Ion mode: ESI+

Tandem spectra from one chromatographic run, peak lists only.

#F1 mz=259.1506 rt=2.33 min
m/z 85.035(7%),109.023(8%),111.078(9%),113.009(10%),121.101(8%),127.065(7%),135.115(8%),146.048(6%),146.997(5%),147.074(8%),148.117(9%),152.986(8%),153.042(6%),159.024(5%),159.067(7%),159.122(10%),170.065(6%),175.003(8%),177.086(10%),179.103(5%),181.070(8%),196.086(9%),202.048(7%),205.122(6%),225.152(8%),237.036(7%),241.138(23%),259.150(100%)

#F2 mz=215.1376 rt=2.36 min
m/z 96.089(6%),97.100(5%),109.071(8%),109.101(9%),139.073(6%),146.043(6%),146.994(6%),154.118(19%),155.104(21%),157.064(7%),161.051(5%),167.106(4%),168.136(6%),172.138(8%),179.108(6%),186.063(4%),197.125(5%),203.048(8%),204.047(5%),215.137(100%)

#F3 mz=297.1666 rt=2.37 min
m/z 97.025(10%),99.043(15%),118.074(8%),123.096(8%),125.055(8%),128.989(7%),133.028(8%),135.045(8%),139.109(9%),149.059(7%),157.060(17%),173.075(9%),181.039(7%),182.052(8%),183.061(9%),188.070(8%),226.050(8%),238.085(11%),239.179(8%),245.084(7%),259.035(8%),259.111(9%),261.111(15%),263.130(9%),279.014(9%),279.085(11%),295.158(16%),297.168(100%)

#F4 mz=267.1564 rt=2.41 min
m/z 83.048(3%),109.065(4%),113.093(3%),115.038(3%),121.061(4%),129.046(4%),129.076(4%),130.047(5%),133.100(3%),147.119(5%),169.106(4%),185.059(3%),187.054(3%),192.998(4%),194.112(3%),200.032(3%),201.051(3%),206.146(3%),213.112(3%),219.033(4%),221.152(3%),231.122(8%),233.034(3%),249.153(5%),250.114(3%),254.085(3%),265.136(5%),267.154(100%)

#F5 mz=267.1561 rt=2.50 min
m/z 86.060(2%),99.044(2%),131.101(3%),145.067(2%),145.099(2%),149.092(2%),156.059(3%),157.052(2%),158.018(2%),159.080(2%),167.062(2%),167.105(3%),169.102(2%),174.049(2%),185.110(2%),185.134(2%),192.086(2%),193.049(3%),196.080(3%),201.144(2%),203.122(2%),217.073(2%),231.080(2%),235.020(3%),249.143(3%),265.102(2%),265.144(2%),267.156(100%)

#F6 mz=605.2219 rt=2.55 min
m/z 155.103(3%),156.011(3%),189.090(6%),232.107(4%),233.135(2%),235.075(3%),236.108(2%),249.114(9%),256.023(3%),260.034(3%),320.092(5%),323.151(3%),325.169(2%),342.216(3%),351.190(3%),362.129(3%),438.734(2%),443.184(2%),446.147(4%),453.093(3%),460.151(2%),495.159(5%),508.696(4%),592.359(2%),602.214(7%),602.711(6%),603.210(3%),605.223(100%)

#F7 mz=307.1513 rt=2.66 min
m/z 85.064(3%),101.055(3%),103.037(4%),109.061(4%),109.104(4%),121.029(4%),125.096(8%),144.073(5%),144.102(4%),146.055(4%),149.020(5%),160.111(4%),160.130(4%),167.096(4%),178.081(4%),183.110(5%),207.150(4%),207.990(4%),216.141(3%),221.088(6%),239.067(4%),249.113(3%),261.075(4%),269.132(3%),296.864(4%),305.107(3%),305.138(8%),307.153(100%)

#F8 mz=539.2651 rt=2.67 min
m/z 115.073(3%),137.037(3%),154.071(2%),181.049(11%),184.072(3%),249.152(2%),251.107(3%),258.080(3%),269.137(5%),271.093(2%),282.144(3%),283.152(10%),291.996(3%),297.125(3%),297.236(3%),302.117(3%),321.138(3%),324.147(4%),374.978(3%),383.147(3%),415.172(3%),444.174(3%),481.263(12%),518.317(3%),522.154(3%),536.118(3%),537.177(5%),539.269(100%)

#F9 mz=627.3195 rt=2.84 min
m/z 125.055(4%),181.047(5%),181.084(4%),184.071(6%),281.057(4%),285.127(8%),319.076(5%),336.195(6%),356.117(4%),363.169(8%),365.162(7%),365.192(8%),366.197(7%),367.176(14%),367.218(9%),384.119(4%),389.169(4%),395.953(5%),401.056(6%),413.680(6%),467.187(5%),542.020(5%),569.315(22%),623.046(5%),624.027(45%),624.287(6%),625.038(15%),627.321(100%)

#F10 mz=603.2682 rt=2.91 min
m/z 151.077(2%),167.067(5%),173.059(5%),185.041(2%),190.057(3%),197.075(7%),205.086(7%),209.048(11%),227.059(25%),228.058(4%),235.090(3%),245.069(43%),246.068(3%),263.080(33%),264.081(6%),265.104(8%),281.091(3%),309.093(3%),319.113(3%),331.113(4%),401.160(5%),415.101(2%),415.164(100%),416.168(23%),417.173(4%),433.176(5%),440.140(3%),441.150(3%)

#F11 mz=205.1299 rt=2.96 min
m/z 112.084(4%),139.006(6%),142.096(4%),149.047(7%),154.055(6%),169.016(5%),169.085(5%),178.118(16%),189.118(6%),190.058(7%),193.059(6%),196.071(7%),203.081(7%),205.131(100%)

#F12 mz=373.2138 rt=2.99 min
m/z 89.058(49%),109.102(14%),111.070(13%),122.099(10%),123.082(8%),133.084(22%),134.086(9%),135.118(14%),144.075(51%),159.087(8%),166.090(47%),169.071(9%),176.153(10%),177.108(18%),187.955(8%),188.101(48%),193.159(46%),194.162(12%),199.126(9%),210.113(22%),211.167(100%),216.122(11%),232.126(9%),233.131(9%),270.087(9%),327.794(8%),331.114(8%),373.208(10%)

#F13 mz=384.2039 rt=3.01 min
m/z 89.059(5%),125.098(2%),133.083(4%),144.078(2%),146.098(2%),153.077(2%),166.084(6%),177.036(2%),178.120(2%),188.102(2%),208.056(3%),221.141(2%),263.123(2%),267.119(2%),273.149(2%),300.044(2%),329.167(3%),339.179(2%),351.205(2%),359.175(2%),367.219(2%),373.228(2%),375.218(2%),381.191(2%),381.703(3%),382.198(3%),382.230(2%),384.205(100%)

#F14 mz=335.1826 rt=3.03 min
m/z 83.048(8%),108.032(7%),125.057(6%),125.077(6%),130.084(7%),135.081(6%),177.015(8%),177.047(7%),181.083(12%),184.073(9%),191.059(6%),197.047(6%),201.040(7%),207.036(10%),222.072(8%),225.125(6%),231.160(6%),241.147(10%),264.104(6%),268.948(8%),275.131(7%),289.164(6%),299.116(7%),317.055(8%),317.166(9%),332.211(6%),333.154(9%),335.182(100%)

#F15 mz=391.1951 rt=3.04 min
m/z 89.060(14%),133.090(10%),147.063(7%),149.052(7%),150.068(8%),151.040(16%),153.052(17%),159.083(7%),167.072(10%),177.055(7%),177.113(14%),178.057(8%),183.069(8%),187.093(8%),188.100(9%),191.066(12%),209.089(11%),235.108(7%),247.106(9%),262.154(7%),305.150(8%),353.211(7%),357.696(7%),373.165(9%),375.248(9%),384.233(15%),389.189(21%),391.195(100%)

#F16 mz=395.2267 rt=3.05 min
m/z 89.059(100%),124.069(9%),125.096(9%),133.085(34%),144.077(33%),145.054(8%),154.028(8%),155.098(15%),164.075(10%),164.108(10%),166.091(30%),175.105(7%),177.111(52%),178.059(8%),188.104(41%),191.063(7%),195.076(9%),210.113(23%),230.102(8%),232.130(23%),262.153(11%),283.176(13%),324.085(7%),331.169(12%),351.183(9%),378.145(8%),393.190(42%),393.235(13%)

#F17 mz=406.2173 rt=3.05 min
m/z 89.061(5%),107.084(2%),133.090(2%),139.044(2%),144.079(3%),146.086(2%),150.063(2%),166.087(4%),177.111(3%),188.105(3%),193.086(2%),210.118(4%),231.121(2%),233.129(2%),260.091(2%),267.102(2%),277.062(2%),284.134(2%),289.100(2%),331.231(2%),358.175(2%),391.186(2%),395.727(2%),401.684(2%),403.291(2%),403.705(3%),404.208(4%),406.218(100%)

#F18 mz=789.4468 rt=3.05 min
m/z 89.056(1%),107.048(2%),155.048(1%),156.074(1%),184.075(1%),229.141(1%),259.066(1%),269.073(1%),309.163(1%),324.115(1%),341.117(2%),357.112(1%),365.154(1%),367.216(2%),369.060(1%),385.089(1%),406.237(1%),407.205(1%),409.239(1%),413.202(1%),423.120(1%),444.247(1%),451.263(1%),453.248(1%),470.175(1%),639.967(1%),786.499(3%),789.445(100%)

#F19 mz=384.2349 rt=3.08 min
m/z 80.055(41%),83.056(6%),85.032(6%),89.058(71%),101.094(6%),102.066(27%),107.068(10%),123.041(6%),124.079(32%),125.086(7%),131.068(6%),133.084(100%),146.092(40%),155.097(39%),177.111(63%),181.095(15%),183.102(6%),199.121(14%),221.137(21%),225.143(6%),306.148(6%),325.164(8%),327.195(11%),331.187(7%),347.183(6%),365.196(6%),382.197(31%),384.239(19%)

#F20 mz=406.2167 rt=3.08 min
m/z 89.058(17%),98.066(5%),104.031(4%),130.998(4%),133.091(11%),136.085(5%),139.038(5%),149.058(4%),164.015(4%),203.141(4%),205.087(6%),219.135(5%),233.107(6%),240.111(4%),257.074(4%),300.130(4%),303.107(5%),334.046(4%),340.085(5%),345.147(4%),369.670(4%),373.237(4%),382.696(5%),386.199(4%),387.103(4%),395.727(4%),403.705(8%),406.219(100%)

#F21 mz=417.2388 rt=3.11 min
m/z 89.058(82%),91.074(7%),122.066(8%),123.040(8%),133.086(100%),144.075(39%),145.068(7%),166.089(36%),167.069(25%),168.072(10%),175.094(15%),177.112(37%),181.044(15%),182.082(7%),188.102(65%),210.110(12%),221.135(34%),232.130(8%),235.094(7%),254.142(7%),265.163(11%),281.100(7%),283.174(11%),357.145(12%),363.213(7%),383.218(9%),387.143(11%),401.157(8%)

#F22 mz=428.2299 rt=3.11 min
m/z 89.057(3%),133.082(2%),144.076(5%),151.113(2%),157.114(1%),166.087(5%),177.110(4%),188.100(5%),197.110(2%),198.098(1%),210.116(3%),211.095(2%),231.127(1%),232.125(2%),239.112(2%),254.146(3%),279.125(1%),283.184(1%),325.160(2%),358.086(2%),391.211(2%),396.741(2%),417.232(6%),425.221(4%),425.724(8%),426.219(7%),426.721(2%),428.230(100%)

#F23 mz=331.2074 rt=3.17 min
m/z 97.031(1%),101.060(1%),123.077(2%),124.084(2%),125.093(1%),130.164(1%),137.099(2%),151.036(3%),161.082(1%),173.134(1%),181.060(1%),183.136(2%),197.124(1%),199.060(1%),204.101(2%),210.111(1%),211.074(2%),223.064(1%),230.121(2%),235.160(1%),244.066(1%),245.075(2%),279.197(1%),297.173(1%),297.195(1%),314.189(2%),329.192(13%),331.209(100%)

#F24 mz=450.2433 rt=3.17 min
m/z 89.058(4%),133.086(7%),142.995(2%),144.071(7%),166.083(5%),171.080(2%),177.115(5%),188.100(4%),210.120(5%),223.101(2%),232.134(4%),237.108(3%),240.115(3%),251.082(3%),251.165(2%),254.153(2%),276.158(2%),277.103(2%),320.187(3%),333.151(3%),412.163(2%),431.238(2%),439.255(7%),439.766(2%),447.235(7%),447.733(10%),448.245(6%),450.245(100%)

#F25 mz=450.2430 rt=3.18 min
m/z 89.058(10%),95.084(3%),124.081(3%),125.059(4%),133.060(4%),133.086(8%),155.076(3%),166.090(5%),175.098(5%),181.058(3%),181.102(3%),188.101(5%),189.043(4%),211.111(4%),212.084(3%),230.091(3%),232.125(6%),249.142(3%),279.149(4%),374.193(3%),388.137(3%),395.131(3%),396.221(3%),439.247(6%),439.754(8%),447.226(8%),447.737(6%),450.245(100%)

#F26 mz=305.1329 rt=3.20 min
m/z 89.063(45%),99.040(62%),109.028(76%),118.062(57%),137.071(45%),143.072(50%),159.063(98%),159.118(55%),161.079(60%),167.123(55%),176.151(81%),183.075(60%),183.099(74%),196.111(57%),197.134(55%),198.000(55%),201.164(60%),207.059(60%),227.057(52%),227.145(62%),232.095(100%),243.156(57%),259.128(64%),279.112(52%),293.136(93%),294.159(50%),303.122(81%),303.228(52%)

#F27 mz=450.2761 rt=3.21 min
m/z 80.053(8%),87.041(10%),89.060(57%),102.067(12%),114.062(3%),117.090(5%),124.080(6%),133.084(100%),134.087(4%),146.093(21%),151.038(5%),155.098(33%),167.068(4%),168.105(7%),175.106(5%),177.110(92%),199.124(33%),221.137(23%),239.146(4%),243.153(6%),265.150(4%),279.119(4%),281.132(4%),314.048(3%),411.147(4%),432.247(3%),447.252(4%),448.199(6%)

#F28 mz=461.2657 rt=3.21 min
m/z 89.058(75%),130.078(6%),133.085(100%),134.088(11%),144.077(33%),155.099(8%),166.090(43%),177.109(25%),188.103(38%),199.122(5%),208.138(5%),210.115(30%),221.134(18%),222.110(5%),223.154(5%),232.131(17%),254.139(10%),259.107(5%),267.170(6%),273.029(5%),276.154(10%),327.202(11%),397.247(6%),439.261(5%),441.266(5%),450.274(12%),450.777(7%),461.260(10%)

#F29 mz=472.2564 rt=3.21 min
m/z 89.058(10%),99.045(2%),122.036(2%),133.084(6%),144.078(2%),166.088(5%),177.112(2%),188.102(7%),207.046(2%),210.116(5%),232.128(3%),240.111(2%),254.142(2%),270.061(2%),303.141(2%),305.063(2%),313.102(2%),313.167(2%),344.076(2%),423.413(2%),439.258(3%),461.268(8%),461.771(3%),462.258(3%),469.249(7%),469.752(8%),470.277(4%),472.256(100%)

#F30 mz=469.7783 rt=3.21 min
m/z 89.060(36%),133.083(82%),144.077(19%),155.099(15%),166.088(40%),177.112(18%),188.099(15%),196.084(9%),210.114(24%),221.139(13%),261.087(9%),265.139(12%),285.018(9%),298.171(10%),299.118(12%),326.687(9%),335.095(9%),351.172(11%),352.179(12%),449.241(25%),458.780(20%),461.268(39%),461.769(17%),462.774(13%),467.175(10%),467.210(18%),467.266(100%),468.264(27%)

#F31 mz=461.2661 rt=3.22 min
m/z 89.058(100%),102.066(19%),120.063(13%),124.078(8%),127.112(8%),131.074(13%),133.087(55%),134.086(12%),144.074(17%),155.099(12%),166.091(49%),167.105(8%),177.109(44%),188.100(45%),193.140(8%),197.107(8%),199.132(15%),210.116(42%),214.057(9%),221.132(28%),254.053(10%),254.143(14%),268.123(9%),276.156(24%),283.176(8%),308.668(8%),321.126(9%),391.232(15%)

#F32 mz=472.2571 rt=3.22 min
m/z 89.059(5%),133.082(5%),144.075(2%),151.063(2%),166.089(10%),177.109(4%),188.103(7%),207.050(2%),210.119(4%),219.091(2%),221.148(2%),229.095(2%),251.128(2%),254.147(2%),295.133(3%),304.132(2%),313.167(2%),320.182(2%),333.113(2%),441.125(2%),441.168(2%),461.264(4%),461.763(3%),469.246(13%),469.746(6%),469.785(3%),470.260(8%),472.257(100%)

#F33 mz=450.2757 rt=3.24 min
m/z 80.053(38%),89.057(100%),90.063(18%),124.083(33%),133.087(94%),133.123(25%),134.086(28%),155.097(50%),168.105(33%),173.132(20%),177.116(60%),181.049(30%),186.113(20%),193.103(20%),199.126(41%),221.137(33%),238.147(20%),243.149(23%),244.071(21%),282.176(25%),290.121(21%),309.096(24%),309.190(28%),333.186(21%),389.262(19%),403.024(18%),447.725(19%),448.272(25%)

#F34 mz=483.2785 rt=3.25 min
m/z 87.040(8%),89.059(85%),90.061(11%),133.086(100%),134.087(20%),144.077(76%),147.078(10%),155.098(22%),161.113(8%),166.088(56%),177.110(41%),178.115(13%),188.103(68%),199.125(24%),210.116(55%),211.134(8%),221.137(24%),232.130(26%),243.145(19%),254.143(32%),265.163(22%),283.174(9%),287.174(10%),293.118(7%),295.117(8%),472.289(12%),481.200(14%),481.244(37%)

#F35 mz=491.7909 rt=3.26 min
m/z 89.058(100%),109.061(14%),133.085(73%),144.074(22%),145.015(21%),165.086(15%),166.090(23%),177.112(25%),188.101(24%),210.118(27%),221.138(20%),225.101(17%),232.130(32%),254.140(44%),267.156(20%),276.157(25%),303.122(16%),348.239(14%),356.136(14%),359.136(15%),359.660(17%),415.153(14%),472.282(20%),480.798(15%),483.281(57%),483.776(61%),490.186(18%),490.237(20%)

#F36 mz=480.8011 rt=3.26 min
m/z 80.053(22%),89.057(71%),124.086(10%),133.085(62%),143.066(8%),144.075(20%),153.059(12%),155.099(21%),166.091(25%),175.101(8%),177.111(43%),188.103(24%),210.114(17%),219.053(8%),221.137(17%),232.132(10%),243.155(11%),254.142(21%),265.102(15%),265.164(16%),283.177(11%),309.194(21%),353.150(10%),417.223(15%),437.242(10%),450.244(14%),478.251(9%),479.251(100%)

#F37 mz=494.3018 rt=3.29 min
m/z 80.054(16%),87.043(13%),89.058(36%),90.062(7%),102.065(8%),103.035(3%),117.091(4%),124.079(19%),133.084(100%),146.092(10%),155.097(20%),164.104(9%),168.107(6%),175.094(4%),177.112(51%),190.120(3%),199.125(16%),217.113(4%),221.136(31%),222.137(5%),232.128(6%),243.156(7%),265.132(6%),265.159(7%),267.154(5%),491.252(5%),492.229(3%),492.266(4%)

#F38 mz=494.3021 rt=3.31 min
m/z 80.053(8%),87.046(6%),89.058(77%),90.062(8%),102.066(24%),124.079(12%),133.085(100%),134.089(10%),146.091(10%),155.098(39%),175.094(8%),177.112(78%),178.116(6%),188.100(6%),199.125(29%),219.124(6%),221.139(26%),243.149(19%),249.144(9%),258.100(5%),265.170(10%),267.158(12%),309.153(5%),309.194(6%),397.241(6%),477.289(5%),491.257(13%),492.209(9%)

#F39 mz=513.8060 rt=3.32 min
m/z 89.058(69%),133.071(22%),137.063(24%),144.074(20%),155.104(22%),177.112(37%),188.102(63%),191.061(22%),197.094(42%),211.170(21%),218.083(21%),227.139(28%),232.127(42%),251.094(21%),265.061(21%),265.155(26%),267.166(23%),276.151(71%),316.211(21%),341.226(22%),494.302(29%),505.283(100%),505.795(38%),511.256(42%),511.294(56%),511.345(28%),512.241(29%),512.305(29%)

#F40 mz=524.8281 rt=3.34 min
m/z 89.058(100%),133.062(13%),133.086(62%),144.076(35%),165.090(18%),166.090(29%),175.093(30%),177.110(91%),188.102(25%),199.122(29%),210.115(38%),219.122(11%),221.140(13%),239.138(11%),254.140(38%),265.159(28%),266.129(21%),267.116(13%),276.161(13%),279.165(13%),297.238(13%),322.139(13%),327.199(12%),463.248(15%),506.299(14%),522.239(13%),522.275(14%),523.276(74%)

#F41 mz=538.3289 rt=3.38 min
m/z 80.055(10%),89.059(80%),90.063(10%),102.067(15%),124.081(7%),133.085(100%),134.089(8%),142.089(7%),146.091(8%),146.108(6%),155.100(45%),175.097(9%),177.112(63%),199.125(25%),219.121(5%),221.136(53%),239.152(6%),243.153(29%),265.167(9%),283.176(7%),361.242(6%),364.196(8%),465.233(5%),472.298(6%),519.251(7%),535.298(9%),535.328(8%),536.282(10%)

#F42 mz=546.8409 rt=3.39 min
m/z 89.058(70%),124.080(12%),133.084(92%),144.075(17%),162.088(15%),166.089(15%),175.095(14%),177.112(47%),199.131(21%),210.113(65%),221.136(30%),222.055(13%),232.128(31%),243.145(14%),254.135(13%),261.118(11%),298.089(12%),298.155(13%),319.094(12%),343.165(12%),363.173(14%),369.143(12%),463.229(12%),494.316(13%),516.286(15%),531.291(14%),545.244(18%),545.293(100%)

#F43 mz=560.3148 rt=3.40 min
m/z 89.056(11%),93.067(4%),124.081(4%),133.083(31%),134.094(6%),155.097(7%),161.098(4%),166.087(7%),177.112(31%),178.115(10%),199.122(14%),221.135(16%),222.139(6%),233.114(4%),242.046(5%),243.144(9%),331.116(5%),341.104(5%),351.179(6%),359.147(4%),385.174(4%),423.221(5%),549.320(7%),557.255(7%),557.301(10%),557.826(18%),558.305(9%),560.309(100%)

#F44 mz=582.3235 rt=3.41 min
m/z 87.043(4%),89.058(8%),133.083(7%),137.057(4%),144.076(5%),166.092(5%),177.115(4%),184.073(7%),188.104(5%),209.084(4%),232.011(3%),232.126(3%),233.065(3%),254.136(4%),321.117(3%),325.154(3%),349.165(3%),349.194(4%),409.187(3%),538.198(3%),571.329(10%),571.841(4%),579.313(20%),579.358(6%),579.835(11%),580.305(4%),580.350(7%),582.323(100%)

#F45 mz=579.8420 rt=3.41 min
m/z 89.060(23%),133.084(52%),153.090(44%),177.112(34%),184.075(75%),188.100(28%),210.133(23%),221.072(19%),221.125(29%),233.070(24%),254.140(46%),261.117(19%),311.136(21%),341.189(19%),349.192(21%),394.127(21%),498.227(20%),498.305(20%),541.847(22%),563.321(30%),564.240(19%),568.857(22%),569.363(31%),571.330(100%),571.834(86%),577.294(53%),579.843(66%)

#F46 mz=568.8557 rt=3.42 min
m/z 87.043(12%),89.058(29%),131.091(8%),133.085(52%),134.085(12%),144.074(25%),156.092(8%),166.092(19%),177.111(8%),181.059(9%),184.072(100%),188.103(17%),199.123(7%),232.132(18%),235.125(7%),254.142(24%),287.173(11%),341.151(10%),355.660(7%),364.201(7%),419.225(8%),516.836(9%),551.323(10%),565.298(10%),565.819(9%),566.299(14%),567.301(98%),568.853(11%)

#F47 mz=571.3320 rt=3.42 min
m/z 87.047(11%),89.059(76%),133.084(88%),144.076(24%),166.091(61%),177.112(48%),184.072(100%),188.103(47%),199.125(12%),210.117(39%),211.115(9%),221.130(13%),221.151(8%),232.128(20%),251.130(10%),254.144(46%),276.155(20%),347.184(8%),353.214(12%),363.175(11%),435.214(9%),567.801(12%),568.308(33%),568.788(8%),568.863(10%),569.180(8%),569.250(16%),569.313(36%)

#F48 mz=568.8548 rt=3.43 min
m/z 89.060(72%),102.068(9%),119.064(9%),124.081(10%),133.084(14%),163.032(9%),166.089(34%),177.110(40%),184.071(82%),188.102(14%),193.049(16%),217.016(10%),225.113(13%),232.128(10%),233.116(11%),239.153(11%),254.140(21%),295.694(9%),296.096(9%),323.143(13%),325.174(13%),363.172(12%),475.726(13%),482.587(9%),566.260(11%),566.308(22%),567.195(14%),567.305(100%)

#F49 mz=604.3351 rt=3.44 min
m/z 89.057(9%),124.076(3%),133.087(9%),166.088(6%),184.976(3%),188.102(7%),209.075(3%),210.119(6%),221.140(4%),232.122(3%),265.193(3%),267.134(3%),295.083(3%),423.500(3%),451.109(3%),515.156(3%),540.393(3%),549.329(3%),559.238(4%),571.341(4%),578.823(4%),593.342(10%),593.849(12%),601.324(13%),601.851(11%),602.359(12%),602.828(4%),604.335(100%)

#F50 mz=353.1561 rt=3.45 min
m/z 91.052(8%),109.059(6%),121.098(5%),179.107(5%),184.101(5%),185.028(5%),191.155(5%),211.133(9%),227.065(5%),227.113(6%),242.112(6%),265.014(5%),265.182(6%),277.163(5%),279.142(5%),283.055(5%),305.084(7%),309.074(5%),315.154(7%),316.197(5%),317.120(5%),329.150(5%),331.089(5%),336.085(7%),339.166(5%),351.126(5%),351.213(100%),353.156(55%)

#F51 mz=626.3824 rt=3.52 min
m/z 87.043(3%),89.057(6%),102.066(4%),124.077(3%),133.083(12%),155.099(6%),167.067(3%),177.111(4%),199.128(3%),201.126(3%),221.139(13%),228.972(3%),243.148(3%),265.939(3%),267.935(3%),285.953(3%),289.938(3%),290.929(3%),331.958(4%),333.952(3%),456.992(3%),478.993(3%),541.003(4%),560.044(3%),622.024(16%),623.030(100%),623.333(4%),624.030(34%)
